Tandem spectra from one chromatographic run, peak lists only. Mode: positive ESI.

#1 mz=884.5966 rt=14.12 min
m/z 89.0551, 3 / 119.0875, 3 / 121.0648, 4 / 133.0833, 11 / 233.1872, 15 / 234.1923, 3 / 275.2322, 2 / 277.2165, 10 / 312.2969, 4 / 321.2410, 4 / 581.3592, 3 / 669.4340, 4 / 713.4492, 15 / 714.4447, 10 / 757.4652, 7 / 867.5633, 6 / 868.5667, 4 / 884.5934, 100

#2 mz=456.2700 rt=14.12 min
m/z 89.0583, 9 / 144.0762, 7 / 151.0859, 6 / 161.0922, 8 / 174.9936, 6 / 177.0960, 7 / 195.1213, 6 / 213.0795, 7 / 232.1335, 8 / 233.1796, 6 / 254.1332, 6 / 260.1725, 9 / 359.2183, 7 / 370.2365, 9 / 389.2126, 23 / 389.7108, 11 / 453.3158, 9 / 456.2704, 100

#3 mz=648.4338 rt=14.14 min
m/z 121.0679, 9 / 165.0910, 11 / 177.1158, 10 / 205.1133, 8 / 221.1375, 11 / 233.1910, 18 / 373.9525, 10 / 464.8257, 8 / 478.2977, 10 / 501.2955, 8 / 530.9711, 10 / 566.3342, 12 / 581.3607, 52 / 582.3666, 24 / 604.4260, 8 / 645.3838, 12 / 646.3857, 10 / 648.4379, 100

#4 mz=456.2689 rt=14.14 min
m/z 89.0590, 16 / 132.9887, 7 / 134.1615, 6 / 177.1077, 9 / 199.0919, 10 / 210.1212, 7 / 214.0288, 6 / 227.1289, 7 / 254.1425, 12 / 277.2218, 10 / 326.2141, 11 / 389.2201, 10 / 389.7190, 6 / 443.2902, 7 / 445.2838, 13 / 446.2763, 9 / 453.3443, 7 / 456.2678, 100

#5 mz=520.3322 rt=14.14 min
m/z 133.0831, 59 / 165.0878, 35 / 177.1115, 49 / 199.1276, 56 / 210.1126, 30 / 221.1354, 35 / 254.1443, 42 / 277.2227, 33 / 337.2560, 30 / 453.2750, 49 / 455.2480, 62 / 459.2772, 46 / 503.3073, 76 / 509.3598, 41 / 517.3228, 39 / 517.3632, 62 / 518.3651, 54 / 520.3394, 100

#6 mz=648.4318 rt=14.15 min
m/z 89.0599, 8 / 121.0649, 18 / 133.0799, 12 / 235.9649, 8 / 277.2132, 15 / 303.2148, 9 / 315.1519, 9 / 422.8981, 10 / 478.2845, 15 / 481.2557, 10 / 481.3378, 8 / 509.2635, 8 / 545.3804, 8 / 564.3611, 9 / 581.3650, 62 / 582.3741, 13 / 640.8990, 8 / 648.4388, 100

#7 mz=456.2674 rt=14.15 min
m/z 89.0611, 11 / 165.0870, 5 / 166.0882, 7 / 177.1064, 8 / 188.0968, 7 / 216.1085, 4 / 226.1183, 4 / 234.1972, 3 / 304.2033, 4 / 373.7103, 3 / 389.2205, 4 / 407.2006, 4 / 445.2818, 4 / 445.7800, 4 / 446.2716, 4 / 453.2215, 3 / 454.2328, 4 / 456.2691, 100

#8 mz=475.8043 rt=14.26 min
m/z 80.0557, 25 / 89.0607, 95 / 92.0544, 23 / 150.0677, 39 / 209.1190, 32 / 216.0078, 27 / 232.1344, 31 / 233.1890, 76 / 277.2216, 26 / 407.2082, 35 / 409.2748, 24 / 411.2187, 52 / 419.2303, 26 / 459.2770, 100 / 460.2913, 25 / 467.2925, 34 / 468.2971, 37 / 473.3470, 27

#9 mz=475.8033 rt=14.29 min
m/z 89.0574, 100 / 121.0644, 47 / 131.0704, 31 / 133.0853, 67 / 233.1931, 35 / 254.1483, 48 / 276.1433, 35 / 347.1684, 30 / 361.2345, 33 / 408.7461, 44 / 411.2314, 43 / 411.7307, 32 / 451.2263, 63 / 459.2779, 59 / 460.2744, 48 / 464.8161, 35 / 467.2749, 36 / 475.8068, 33

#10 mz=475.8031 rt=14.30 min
m/z 89.0614, 53 / 91.0630, 26 / 133.0853, 100 / 177.1077, 39 / 188.1017, 38 / 243.1575, 36 / 277.2068, 27 / 279.2154, 27 / 298.1716, 24 / 353.2186, 30 / 409.2533, 24 / 411.2296, 43 / 451.2274, 26 / 459.2735, 40 / 460.2764, 70 / 467.2914, 47 / 473.3247, 41 / 475.8016, 27

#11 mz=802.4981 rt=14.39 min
m/z 133.0873, 3 / 199.0918, 2 / 216.0960, 2 / 287.1428, 2 / 303.1372, 2 / 311.2930, 12 / 331.1704, 2 / 375.1949, 2 / 435.2159, 2 / 523.2611, 2 / 669.4197, 5 / 670.4292, 2 / 729.4001, 4 / 798.5430, 6 / 798.6385, 3 / 799.5470, 5 / 799.6494, 2 / 802.4974, 100

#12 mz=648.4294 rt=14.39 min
m/z 163.1095, 8 / 195.8049, 8 / 233.1867, 21 / 253.1638, 7 / 267.1802, 7 / 277.2096, 14 / 282.1866, 8 / 321.2412, 7 / 342.8665, 15 / 447.2516, 10 / 455.0831, 7 / 468.9980, 7 / 534.9667, 7 / 581.3608, 28 / 582.3649, 11 / 613.3823, 10 / 630.9362, 11 / 648.4315, 100

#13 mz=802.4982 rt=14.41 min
m/z 171.0592, 3 / 233.1924, 4 / 243.1167, 3 / 278.2218, 2 / 287.1428, 3 / 311.2949, 5 / 331.1654, 2 / 375.1919, 3 / 435.2242, 3 / 463.2462, 3 / 479.2414, 2 / 523.2707, 2 / 568.3014, 2 / 669.4178, 6 / 781.5175, 2 / 798.5430, 5 / 799.5458, 3 / 802.4971, 100

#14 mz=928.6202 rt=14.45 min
m/z 89.0585, 13 / 90.9760, 10 / 121.0634, 9 / 133.0831, 11 / 149.0938, 9 / 226.9522, 15 / 233.1890, 14 / 234.1905, 12 / 277.2135, 13 / 278.2225, 7 / 311.2906, 8 / 669.4188, 7 / 757.4628, 41 / 758.4787, 12 / 845.5139, 10 / 861.4666, 9 / 911.6070, 11 / 928.6205, 100

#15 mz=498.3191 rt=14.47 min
m/z 90.9777, 3 / 113.1329, 3 / 177.1103, 3 / 226.9506, 4 / 232.1260, 3 / 235.1975, 3 / 254.1410, 3 / 277.2204, 3 / 362.9163, 3 / 431.2740, 4 / 433.2436, 7 / 489.3195, 3 / 489.8161, 5 / 490.3054, 4 / 494.3196, 3 / 495.3199, 100 / 496.3207, 17 / 498.3148, 3

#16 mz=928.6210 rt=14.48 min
m/z 87.0498, 9 / 89.0602, 10 / 133.0847, 18 / 165.0862, 10 / 209.1233, 6 / 226.9488, 21 / 233.1899, 30 / 277.2156, 29 / 278.2211, 17 / 311.2919, 10 / 605.2335, 6 / 757.4689, 22 / 801.5031, 13 / 861.4767, 10 / 911.5640, 6 / 911.6052, 14 / 912.5827, 6 / 928.6201, 100

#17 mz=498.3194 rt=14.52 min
m/z 89.0610, 5 / 121.0588, 5 / 133.0867, 5 / 147.0815, 5 / 158.9687, 3 / 175.0969, 4 / 177.1089, 6 / 188.1034, 3 / 210.1194, 3 / 226.9502, 15 / 294.9404, 5 / 362.9217, 3 / 433.2319, 5 / 489.3116, 3 / 495.2377, 4 / 495.2653, 6 / 495.3194, 100 / 496.3244, 30

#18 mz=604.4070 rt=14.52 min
m/z 163.0765, 15 / 166.0939, 16 / 176.1370, 15 / 177.1129, 82 / 221.1266, 17 / 254.1397, 28 / 277.2137, 27 / 320.6993, 23 / 345.7445, 19 / 356.2854, 15 / 368.2539, 16 / 476.3024, 17 / 537.3427, 44 / 591.3537, 16 / 596.8911, 22 / 597.3857, 16 / 601.3544, 21 / 604.4071, 100

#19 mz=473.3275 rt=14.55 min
m/z 89.0611, 99 / 102.0677, 45 / 121.0652, 53 / 144.0785, 63 / 165.0909, 37 / 177.1104, 69 / 200.9534, 47 / 233.1888, 98 / 243.1521, 55 / 277.2161, 41 / 278.2188, 100 / 407.2130, 41 / 408.7397, 60 / 411.2325, 59 / 462.3020, 53 / 464.8227, 41 / 465.3158, 72 / 471.3380, 39

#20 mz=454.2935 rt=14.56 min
m/z 83.0157, 11 / 89.0588, 25 / 165.0856, 13 / 166.0895, 20 / 175.0974, 12 / 188.1022, 21 / 210.1122, 22 / 254.1390, 14 / 277.2190, 15 / 282.1856, 11 / 305.2021, 13 / 348.7255, 12 / 387.2320, 12 / 389.2151, 20 / 434.8094, 11 / 445.7827, 23 / 451.2971, 100 / 452.2929, 45

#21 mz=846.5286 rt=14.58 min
m/z 188.0590, 3 / 199.0915, 3 / 226.9532, 14 / 234.2007, 3 / 278.2139, 3 / 331.1680, 4 / 347.1635, 3 / 419.2253, 4 / 430.9606, 3 / 479.2474, 3 / 567.2979, 3 / 595.3354, 4 / 713.4497, 3 / 842.5684, 21 / 843.4800, 3 / 843.5920, 9 / 844.5480, 3 / 846.5292, 100

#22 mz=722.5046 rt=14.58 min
m/z 96.9217, 3 / 133.0860, 5 / 158.9643, 11 / 210.1122, 3 / 226.9496, 5 / 380.8105, 3 / 446.8797, 3 / 540.8958, 4 / 597.4821, 5 / 625.3745, 3 / 685.3776, 7 / 685.4377, 100 / 685.5065, 4 / 685.5677, 4 / 686.4449, 32 / 687.4601, 3 / 703.4371, 3 / 722.5052, 11

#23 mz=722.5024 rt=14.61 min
m/z 80.9384, 12 / 90.9746, 17 / 106.9518, 12 / 177.1158, 12 / 182.1282, 15 / 205.0951, 13 / 226.0305, 9 / 226.9588, 22 / 227.9686, 9 / 431.8355, 8 / 507.2742, 10 / 576.5098, 8 / 597.4841, 10 / 685.4347, 100 / 686.4459, 36 / 706.4366, 11 / 718.4779, 11 / 722.5121, 21

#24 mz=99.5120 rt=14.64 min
m/z 74.9377, 4 / 88.0076, 27 / 92.9488, 4 / 97.0096, 100 / 97.1289, 9 / 98.0053, 18

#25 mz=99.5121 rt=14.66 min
m/z 79.9971, 4 / 83.9978, 2 / 88.0039, 29 / 88.0827, 2 / 89.0027, 9 / 92.9470, 2 / 97.0095, 100 / 97.8819, 2 / 98.0079, 14

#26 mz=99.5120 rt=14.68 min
m/z 79.9959, 5 / 87.0003, 6 / 88.0045, 34 / 89.0009, 16 / 96.0084, 4 / 96.0494, 4 / 97.0087, 100 / 97.0308, 7 / 98.0081, 23

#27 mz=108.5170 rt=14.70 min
m/z 77.9985, 16 / 87.0029, 71 / 89.9526, 7 / 95.9538, 9 / 96.0079, 100 / 97.0089, 16 / 100.0362, 6 / 102.0596, 4 / 105.0099, 6 / 106.0122, 10

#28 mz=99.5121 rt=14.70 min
m/z 77.9963, 14 / 87.0042, 54 / 88.0049, 40 / 90.0022, 5 / 92.9453, 6 / 96.0097, 17 / 97.0090, 100 / 97.0316, 5 / 97.0499, 2 / 98.0051, 4

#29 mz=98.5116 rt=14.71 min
m/z 86.9271, 4 / 87.0037, 93 / 88.0039, 13 / 91.9512, 2 / 95.0083, 3 / 96.0090, 100 / 96.0665, 3 / 96.1244, 2 / 97.0094, 25

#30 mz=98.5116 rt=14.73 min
m/z 82.0029, 2 / 87.0044, 97 / 87.0496, 2 / 88.0208, 2 / 92.9491, 4 / 94.0254, 2 / 95.0107, 10 / 96.0084, 100 / 97.0089, 19

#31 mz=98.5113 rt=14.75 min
m/z 78.9971, 3 / 79.0105, 3 / 86.0040, 3 / 87.0033, 100 / 88.0029, 4 / 96.0083, 79 / 97.0104, 18

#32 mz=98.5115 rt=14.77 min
m/z 74.9381, 3 / 77.9972, 3 / 87.0045, 100 / 87.0424, 3 / 88.0047, 18 / 89.0021, 3 / 90.9471, 5 / 92.9483, 3 / 93.9665, 3 / 95.0105, 4 / 96.0098, 67 / 97.0094, 15

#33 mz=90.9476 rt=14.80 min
m/z 79.0177, 47 / 85.0224, 15 / 87.0006, 11 / 88.0037, 19 / 88.0218, 100

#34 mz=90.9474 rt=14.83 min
m/z 86.9292, 27 / 87.0027, 100 / 88.0038, 80 / 88.0217, 94

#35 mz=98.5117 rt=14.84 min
m/z 77.9995, 5 / 87.0043, 100 / 90.9479, 4 / 95.0104, 2 / 96.0093, 97 / 97.0096, 3

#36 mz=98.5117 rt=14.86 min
m/z 77.0055, 3 / 86.0070, 4 / 87.0037, 100 / 88.0227, 2 / 90.9480, 6 / 96.0085, 100 / 96.9915, 2

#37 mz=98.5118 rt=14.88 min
m/z 85.0203, 3 / 86.0065, 5 / 87.0041, 100 / 90.9480, 4 / 95.0102, 5 / 96.0090, 75 / 97.0100, 4

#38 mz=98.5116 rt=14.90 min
m/z 86.0067, 3 / 87.0036, 86 / 87.1028, 4 / 90.9446, 5 / 96.0088, 100 / 97.0112, 3

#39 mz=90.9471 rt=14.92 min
m/z 77.9920, 21 / 87.0037, 100 / 88.0034, 94 / 88.0224, 39 / 90.9501, 22

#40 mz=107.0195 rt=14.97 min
m/z 87.0053, 100 / 95.0091, 14 / 95.0327, 10 / 96.0088, 36 / 98.0097, 8 / 99.9488, 19

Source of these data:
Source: Citrus sinensis
Mass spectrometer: maXis 4G
Sample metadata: material: leaf; extract: ethanol (100%)
Title: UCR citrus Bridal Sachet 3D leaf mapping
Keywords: citrus, orange, HLB, greening, leaf
